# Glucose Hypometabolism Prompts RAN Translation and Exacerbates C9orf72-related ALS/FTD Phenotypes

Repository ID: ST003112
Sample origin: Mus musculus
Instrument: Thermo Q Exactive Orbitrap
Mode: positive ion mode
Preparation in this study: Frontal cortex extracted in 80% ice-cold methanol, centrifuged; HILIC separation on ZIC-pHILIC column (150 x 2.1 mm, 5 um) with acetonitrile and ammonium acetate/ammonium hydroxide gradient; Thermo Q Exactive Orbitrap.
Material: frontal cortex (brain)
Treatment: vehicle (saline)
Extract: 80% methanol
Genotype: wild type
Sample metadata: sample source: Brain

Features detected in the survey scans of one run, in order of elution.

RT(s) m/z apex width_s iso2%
383 161.117 2.1e4 52 -
384 200.034 2.0e5 16 -
384 228.097 8.7e4 22 -
384 225.082 4.4e4 17 -
384 217.104 3.5e4 20 -
384 250.079 3.1e4 15 -
384 161.070 2.1e4 70 -
385 121.072 2.2e5 11 -
385 112.050 1.7e5 24 -
385 241.060 1.3e5 16 -
385 185.107 5.6e4 25 -
385 219.039 4.9e4 13 -
385 244.088 3.6e4 13 -
385 260.066 3.5e4 12 -
385 224.000 2.2e4 12 -
387 184.056 6.5e4 17 -
387 203.062 6.5e4 13 -
387 225.032 1.9e4 13 -
388 202.154 2.0e5 12 -
388 196.141 2.0e4 8 -
388 338.883 1.8e4 11 -
389 241.010 1.8e4 13 -
391 166.077 5.4e4 13 -
391 174.112 4.1e4 18 -
392 189.123 5.2e4 13 -
392 86.023 1.9e4 21 -
393 243.169 2.5e5 12 -
393 139.097 1.7e5 16 -
393 120.101 1.1e5 12 -
393 149.107 9.3e4 21 -
393 166.092 7.3e4 10 -
393 270.147 6.6e4 9 -
393 230.093 5.0e4 21 -
393 244.110 5.0e4 13 -
393 240.158 2.5e4 18 -
393 192.101 2.2e4 13 -
393 297.143 2.1e4 8 -
393 286.035 2.1e4 10 -
393 230.157 2.0e4 8 -
395 302.123 1.4e5 9 -
395 401.249 9.8e4 12 -
395 139.086 4.7e4 52 -
395 140.070 3.5e4 18 -
395 173.078 3.5e4 13 -
395 134.071 2.1e4 25 -
396 190.085 8.9e4 13 -
396 103.054 6.6e4 12 -
396 149.059 5.8e4 13 -
396 131.049 5.3e4 13 -
396 397.109 5.0e4 9 -
396 169.060 4.7e4 8 -
396 127.061 3.2e4 31 -
396 107.049 3.0e4 8 -
396 208.074 2.8e4 21 -
396 142.097 2.5e4 9 -
396 187.180 2.4e4 73 -
396 168.945 2.2e4 16 -
396 122.547 2.1e4 13 -
396 175.118 2.1e4 6 -
396 186.148 1.9e4 21 -
396 160.133 1.8e4 17 -
397 144.080 1.7e5 10 -
397 118.065 1.6e5 13 -
397 212.102 7.3e4 8 -
397 167.083 5.6e4 10 -
397 226.023 5.6e4 10 -
397 292.052 5.2e4 13 -
397 250.042 3.0e4 10 -
397 232.090 2.4e4 13 -
397 368.037 2.1e4 10 -
397 141.110 1.9e4 12 -
398 166.093 1.0e5 12 -
398 363.704 5.6e4 22 -
398 251.076 4.6e4 9 -
398 180.043 4.6e4 23 -
398 202.086 2.6e4 10 -
398 234.169 2.5e4 27 -
400 205.119 3.4e5 6 -
400 151.144 1.3e5 8 -
400 262.980 3.0e4 30 -
400 135.055 3.0e4 8 -
400 185.021 3.0e4 12 -
400 244.932 2.5e4 16 -
401 85.028 1.7e5 5 -
401 134.081 6.5e4 9 -
401 208.990 4.3e4 40 -
401 161.107 4.2e4 13 -
402 128.953 2.1e5 31 -
402 102.091 1.0e5 38 -
402 162.008 4.4e4 9 -
404 204.141 2.0e5 13 -
404 407.237 6.5e4 11 -
404 132.094 5.2e4 8 -
404 100.087 2.1e4 10 -
405 226.104 2.9e5 11 -
405 145.049 2.6e5 15 -
405 85.028 2.4e5 6 -
405 176.106 2.1e5 26 -
405 223.057 7.7e4 127 -
405 322.909 6.1e4 30 -
406 132.096 1.7e5 6 -
406 100.111 7.6e4 26 -
406 144.927 6.3e4 27 -
406 132.109 3.2e4 8 -
406 80.037 1.8e4 9 -
407 176.065 1.8e5 10 -
407 216.058 5.8e4 10 -
409 204.107 3.0e5 13 -
409 204.098 1.4e5 14 -
409 133.098 8.0e4 11 -
409 268.139 7.3e4 6 -
409 204.043 6.9e4 13 -
409 258.068 4.4e4 6 -
409 684.199 4.2e4 14 -
410 160.096 1.8e5 9 -
410 106.086 8.2e4 13 -
410 102.066 6.9e4 39 -
410 112.075 6.6e4 33 -
410 135.080 2.3e4 18 -
411 154.086 1.0e5 19 -
411 186.112 9.5e4 13 -
411 204.152 6.8e4 8 -
411 110.060 4.1e4 9 -
411 193.154 3.7e4 11 -
412 88.112 9.1e4 11 -
412 217.118 8.6e4 13 -
412 207.079 3.3e4 8 -
412 161.070 1.8e4 14 -
414 180.101 8.2e4 14 -
414 174.148 8.2e4 29 -
414 115.122 3.5e4 25 -
415 321.201 1.1e5 8 -
415 137.038 9.4e4 9 -
415 179.136 8.2e4 24 -
415 118.078 8.2e4 10 -
415 288.190 7.5e4 11 -
415 144.065 7.5e4 50 -
415 208.153 7.3e4 16 -
415 300.119 4.5e4 10 -
415 139.122 4.4e4 44 -
415 603.112 4.3e4 16 -
415 212.148 3.5e4 21 -
416 313.050 3.3e5 21 -
416 177.136 9.9e4 10 -
416 191.048 9.3e4 11 -
416 224.127 5.7e4 35 -
416 175.107 3.4e4 12 -
416 119.034 3.0e4 6 -
416 536.182 2.6e4 15 -
416 408.147 1.8e4 6 -
417 235.164 3.2e5 7 -
417 140.068 2.0e5 12 -
417 137.039 1.1e5 16 -
417 218.138 1.1e5 12 -
417 386.165 4.4e4 16 -
417 136.096 3.5e4 10 -
417 127.072 3.5e4 9 -
417 83.063 2.3e4 8 -
417 138.127 1.8e4 16 -
419 119.083 2.6e5 11 -
419 370.170 6.0e4 9 -
419 160.061 5.4e4 15 -
419 152.056 4.3e4 11 -
419 641.140 3.9e4 9 -
420 270.084 2.4e5 14 -
420 118.091 2.2e5 11 -
420 372.150 1.8e5 15 -
420 292.065 9.5e4 19 -
420 184.096 8.8e4 14 -
420 255.144 8.5e4 16 -
420 354.077 7.4e4 20 -
420 395.042 5.7e4 12 -
420 119.035 5.1e4 10 -
420 79.989 3.4e4 12 -
420 117.065 1.8e4 9 -
420 221.091 1.8e4 9 -
421 510.179 3.1e5 10 -
421 581.130 1.3e5 14 -
421 480.174 6.8e4 11 -
421 663.122 6.2e4 11 -
421 265.153 5.7e4 15 -
421 283.127 3.9e4 7 -
421 567.135 3.6e4 6 -
421 453.186 3.5e4 7 -
421 235.079 3.3e4 12 -
421 238.070 3.2e4 6 -
421 213.159 3.1e4 15 -
421 166.054 2.8e4 85 -
421 134.117 2.0e4 18 -
421 172.097 2.0e4 12 -
421 207.112 1.9e4 6 -
422 258.073 1.3e5 11 -
422 461.208 1.0e5 7 -
422 408.081 8.4e4 16 -
422 291.085 6.6e4 12 -
422 342.176 5.6e4 11 -
422 154.072 5.2e4 15 -
422 311.126 4.9e4 7 -
422 196.096 4.6e4 14 -
422 849.208 4.1e4 7 -
422 532.160 3.5e4 7 -
422 212.089 3.5e4 7 -
422 449.057 3.4e4 20 -
422 372.064 3.1e4 9 -
422 314.054 3.1e4 20 -
422 234.169 2.4e4 73 -
422 72.766 1.8e4 20 -
424 137.051 2.5e5 12 -
424 269.075 1.4e5 12 -
424 502.156 1.1e5 14 -
424 373.060 1.1e5 14 -
424 139.049 1.0e5 17 -
424 382.145 9.7e4 17 -
424 324.090 7.6e4 10 -
424 635.134 6.1e4 5 -
424 291.055 6.0e4 10 -
424 226.143 5.0e4 40 -
424 137.055 4.7e4 11 -
424 209.128 3.9e4 18 -
424 264.081 3.7e4 16 -
424 201.159 3.5e4 10 -
424 185.091 3.5e4 81 -
424 209.091 3.4e4 12 -
424 373.153 3.1e4 14 -
424 128.045 2.9e4 10 -
424 310.044 2.9e4 7 -
424 224.185 2.5e4 77 -
424 392.103 2.1e4 16 -
425 202.107 2.0e5 11 -
425 278.170 1.4e5 11 -
425 307.121 7.2e4 20 -
425 227.138 7.2e4 50 -
425 439.192 6.5e4 15 -
425 179.063 5.1e4 92 -
425 443.150 4.9e4 9 -
425 346.072 3.9e4 7 -
425 247.096 3.5e4 69 -
425 257.098 2.6e4 15 -
425 405.198 2.6e4 10 -
425 110.034 2.4e4 7 -
426 400.181 2.7e5 10 -
426 175.071 2.3e5 13 -
426 132.096 1.1e5 10 -
426 132.097 9.0e4 10 -
426 250.050 7.3e4 19 -
426 162.148 6.1e4 15 -
426 291.086 5.2e4 9 -
426 274.143 5.0e4 15 -
426 157.133 4.8e4 77 -
426 329.024 4.7e4 9 -
426 239.138 4.4e4 13 -
426 265.176 4.1e4 58 -
426 193.143 3.8e4 59 -
426 684.200 2.6e4 40 -
426 143.126 2.3e4 70 -
426 371.166 2.3e4 8 -
426 106.049 2.2e4 66 -
427 423.133 3.3e5 9 -
427 132.107 1.1e5 14 -
427 156.057 7.5e4 12 -
427 167.081 7.0e4 82 -
427 166.107 6.4e4 13 -
427 401.151 3.9e4 9 -
427 288.227 3.9e4 12 -
427 278.115 2.3e4 6 -
427 147.080 1.9e4 16 -
429 225.083 5.2e4 10 -
429 132.108 4.4e4 13 -
429 397.033 2.7e4 8 -
429 217.105 2.1e4 67 -
429 137.058 1.8e4 14 -
430 430.155 2.7e5 10 -
430 176.128 1.1e5 13 -
430 164.091 7.3e4 13 -
430 196.080 3.9e4 12 -
430 162.067 3.3e4 8 -
430 176.065 3.0e4 12 -
430 611.182 2.0e4 54 -
430 377.227 1.9e4 12 -
430 167.117 1.9e4 31 -
431 171.027 1.4e5 12 -
431 203.102 1.2e5 10 -
431 162.068 1.0e5 8 -
431 730.164 9.4e4 13 -
431 90.066 4.2e4 10 -
431 156.050 3.5e4 10 -
431 261.155 3.1e4 9 -
431 187.180 2.8e4 73 -
431 252.108 2.5e4 8 -
431 170.117 2.2e4 10 -
432 270.147 1.0e5 42 -
432 163.073 6.2e4 12 -
432 300.105 2.7e4 15 -
434 145.049 2.8e5 12 -
434 84.044 9.6e4 13 -
434 348.169 3.9e4 12 -
434 251.184 2.0e4 84 -
434 225.195 1.9e4 38 -
434 226.047 1.8e4 14 -
434 256.164 1.8e4 16 -
435 206.039 2.2e5 10 -
435 178.086 5.9e4 12 -
435 187.057 3.9e4 9 -
435 191.138 2.7e4 10 -
435 282.075 2.5e4 9 -
435 222.013 2.4e4 9 -
435 147.091 2.0e4 9 -
435 329.004 1.9e4 60 -
436 127.086 2.0e5 21 -
436 196.107 1.8e5 10 -
436 85.039 3.1e4 8 -
436 222.129 2.5e4 14 -
438 96.063 3.5e4 72 -
438 322.186 3.5e4 22 -
438 100.050 2.0e4 10 -
439 185.064 6.0e4 10 -
440 146.018 4.8e4 79 -
440 170.080 4.3e4 18 -
440 316.222 4.2e4 13 -
440 217.096 2.4e4 13 -
440 244.932 2.2e4 17 -
440 189.123 1.9e4 12 -
442 135.091 1.1e5 26 -
442 136.021 5.3e4 61 -
442 246.144 2.2e4 16 -
442 163.139 1.9e4 8 -
443 164.106 2.0e5 18 -
443 130.122 6.1e4 31 -
443 162.008 4.1e4 45 -
443 246.157 3.4e4 12 -
443 171.091 1.9e4 30 -
444 365.126 1.2e5 14 -
444 136.087 3.4e4 14 -
444 83.057 2.2e4 9 -
444 218.075 1.9e4 16 -
444 208.127 1.8e4 20 -
444 189.019 1.7e4 20 -
445 186.148 2.5e4 59 -
445 230.230 2.4e4 69 -
445 142.062 1.8e4 17 -
445 199.118 1.8e4 8 -
445 191.163 1.8e4 21 -
447 258.107 1.6e5 18 -
447 161.070 2.7e4 64 -
447 288.055 2.5e4 14 -
448 126.066 8.5e4 20 -
448 194.102 8.1e4 27 -
448 222.096 6.2e4 16 -
448 120.055 5.5e4 80 -
448 348.076 4.5e4 13 -
448 230.139 4.3e4 63 -
448 113.047 3.0e4 6 -
448 176.091 2.9e4 60 -
448 512.172 1.9e4 16 -
449 367.142 3.0e5 13 -
449 90.091 2.7e5 16 -
449 158.081 1.1e5 14 -
449 245.089 7.5e4 13 -
449 357.150 6.3e4 13 -
449 131.117 2.8e4 65 -
449 204.133 2.6e4 13 -
449 208.063 2.6e4 9 -
449 170.059 2.4e4 8 -
449 112.046 2.1e4 10 -
449 205.086 2.0e4 6 -
451 249.060 8.7e4 16 -
451 204.086 8.4e4 44 -
451 144.080 4.9e4 14 -
451 137.107 3.9e4 74 -
451 348.065 3.9e4 13 -
451 139.017 3.8e4 69 -
451 307.100 3.1e4 10 -
451 207.158 3.0e4 73 -
451 285.105 2.7e4 10 -
451 165.136 2.4e4 70 -
451 132.080 2.4e4 18 -
451 370.047 2.2e4 12 -
451 230.157 2.1e4 30 -
451 206.094 2.0e4 6 -
451 280.149 2.0e4 14 -
452 282.048 1.5e5 12 -
452 146.060 7.1e4 14 -
452 455.179 6.8e4 10 -
452 113.047 5.2e4 5 -
452 191.084 4.5e4 10 -
452 159.091 4.4e4 16 -
452 153.076 4.0e4 16 -
452 175.107 3.7e4 16 -
452 217.117 3.3e4 12 -
452 246.078 3.1e4 14 -
452 245.082 2.5e4 38 -
452 239.101 2.5e4 12 -
452 509.159 2.5e4 6 -
452 130.065 2.0e4 16 -
452 86.023 1.9e4 44 -
452 164.081 1.9e4 32 -
452 197.091 1.8e4 8 -
452 217.153 1.8e4 35 -
453 194.022 1.7e5 12 -
453 188.127 1.5e5 13 -
